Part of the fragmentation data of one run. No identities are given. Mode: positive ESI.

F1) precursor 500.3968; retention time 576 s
158.9645 22
226.9527 31
252.8696 12
362.9201 31
363.2479 17
364.9345 13
430.3727 13
458.2195 12
480.2518 15
500.3997 100

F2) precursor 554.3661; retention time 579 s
125.1354 5
144.0782 5
226.9534 5
417.3732 5
510.3592 5
543.3792 14
551.4156 6
551.8919 5
552.3913 9
554.3723 100

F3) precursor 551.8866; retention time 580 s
133.0854 66
226.9475 100
254.1408 64
264.9582 76
278.8849 62
447.2658 77
533.3579 69
543.3690 80
543.8868 64
550.3248 65

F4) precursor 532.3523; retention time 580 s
226.9530 17
232.1351 5
279.1009 5
335.2484 5
430.9106 6
452.3010 5
529.3987 7
530.3698 8
530.5290 21
532.3595 100

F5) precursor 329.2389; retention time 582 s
117.0962 6
123.1155 5
137.0987 5
191.1955 4
268.2761 5
279.1609 5
285.2793 5
286.2809 13
287.1916 5
329.2423 100

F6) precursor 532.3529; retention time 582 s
133.0832 10
174.1493 7
188.1177 7
226.9529 10
358.7729 7
465.2181 14
529.8831 10
530.4100 7
530.5284 9
532.3578 100

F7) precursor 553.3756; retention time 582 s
95.0817 6
169.1251 7
223.1277 6
275.1684 8
291.0833 7
417.2431 7
508.8721 7
550.3744 7
550.5947 8
553.3826 100

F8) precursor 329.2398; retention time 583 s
167.9985 3
195.1009 3
263.1268 3
268.2715 6
285.2800 10
286.2828 15
287.1916 3
326.3442 6
327.2617 4
329.2432 100

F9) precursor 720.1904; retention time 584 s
462.3023 13
587.1061 15
646.1656 14
660.1826 23
661.1838 23
662.1865 16
674.1494 15
688.1718 25
690.1777 15
720.1987 100

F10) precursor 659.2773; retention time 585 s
388.8595 9
457.8390 8
465.2166 11
518.3253 13
527.1988 8
542.2325 11
627.2496 10
657.4000 8
657.4586 12
659.2834 100

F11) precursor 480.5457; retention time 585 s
167.0506 13
188.0985 12
228.2731 20
270.3204 11
340.0793 10
436.9841 10
441.2379 10
448.1458 10
459.2520 10
480.5493 100

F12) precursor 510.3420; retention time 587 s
256.3186 11
285.2890 9
294.2357 9
342.1918 16
348.8031 8
430.3239 8
455.3321 9
474.3155 9
492.5601 12
508.5826 100

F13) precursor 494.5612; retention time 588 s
226.9522 5
242.2805 4
301.1422 4
362.9288 2
364.3002 2
385.8123 1
434.0437 1
492.3922 2
492.5490 5
494.5667 100

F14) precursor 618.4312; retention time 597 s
342.1852 5
449.2549 13
457.1811 6
554.3718 6
583.3961 6
595.7377 5
601.1125 6
607.9091 5
608.8614 5
618.4344 100

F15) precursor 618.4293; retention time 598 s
173.0972 8
226.9507 11
333.2245 8
401.2975 10
402.3043 10
449.2612 13
582.8996 10
584.7997 9
615.4490 10
618.4363 100

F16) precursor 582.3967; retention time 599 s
150.0484 13
158.9655 8
159.9733 13
171.1546 8
226.9548 10
310.9266 9
418.7962 9
444.8843 18
541.3884 9
582.4001 100

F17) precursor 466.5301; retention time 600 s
134.0927 2
169.0367 2
187.7898 3
189.1340 2
214.2630 2
226.9590 3
355.2587 2
411.1828 2
462.9348 2
466.5340 100

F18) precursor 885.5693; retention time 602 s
410.4702 4
413.2666 33
414.2702 8
494.5656 24
495.2990 100
495.5685 7
496.3026 35
497.3002 8
513.3055 4
885.5618 10

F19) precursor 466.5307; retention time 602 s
124.0466 5
157.1016 5
186.9941 5
195.1726 5
279.1933 5
341.3457 6
411.3075 5
429.3244 5
464.3486 5
466.5343 100

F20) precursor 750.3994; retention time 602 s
301.1401 11
359.2231 7
413.2633 34
414.2756 10
693.3647 7
709.3799 100
710.3788 46
711.3755 68
712.3817 28
713.3857 7

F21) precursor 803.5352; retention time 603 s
109.9403 2
189.0180 2
226.9505 5
301.1405 18
302.1391 2
410.4676 2
411.4741 3
413.2647 100
414.2689 28
415.2704 5

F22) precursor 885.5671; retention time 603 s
226.9483 14
257.1056 7
413.2657 35
414.2710 11
494.5667 68
495.2985 100
495.5652 17
496.3045 25
496.5798 8
497.3068 13

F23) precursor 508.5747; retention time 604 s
228.0260 9
256.2679 20
355.3110 10
372.1700 9
409.2195 10
413.2679 14
414.7820 11
462.1598 10
505.3122 10
508.5805 100

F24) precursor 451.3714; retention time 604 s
177.1295 3
227.0178 3
333.2032 3
387.2635 3
413.2655 33
413.3485 7
414.2660 9
430.7614 3
449.3163 3
451.3769 100

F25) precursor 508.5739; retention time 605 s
184.8902 9
238.9060 9
256.2596 12
271.3154 9
306.9016 9
397.2354 8
413.2664 18
414.7950 9
439.1431 12
508.5774 100

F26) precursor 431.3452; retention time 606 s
109.1015 18
158.9640 17
226.9506 26
300.8125 5
315.0215 6
362.9167 7
390.2650 5
429.2357 6
429.7290 5
431.3495 100

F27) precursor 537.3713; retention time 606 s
149.1333 7
226.9509 11
227.0542 14
336.9333 9
470.8473 8
495.2990 32
496.3036 14
497.3009 9
533.8671 8
537.3771 100

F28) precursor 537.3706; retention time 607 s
227.0590 8
252.8786 6
268.9370 5
385.2049 6
402.2637 5
495.3015 24
496.3043 7
514.3210 7
533.8245 5
537.3739 100

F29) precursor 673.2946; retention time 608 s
527.2062 20
528.2003 13
542.2282 20
571.3461 20
584.2310 14
641.2782 18
642.2853 19
643.2873 23
671.4257 18
673.3027 100

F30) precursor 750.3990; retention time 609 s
226.9535 10
413.2648 6
430.9123 3
693.3569 6
709.3824 100
709.4901 3
710.3850 52
711.3783 48
712.3832 23
713.3989 5

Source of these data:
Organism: Cyanobacteria
Instrument: maXis
Preparation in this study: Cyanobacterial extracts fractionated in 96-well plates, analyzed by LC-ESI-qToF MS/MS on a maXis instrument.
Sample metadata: method: LC-ESI-qToF MS/MS, maXis
Data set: Cyanobacteria
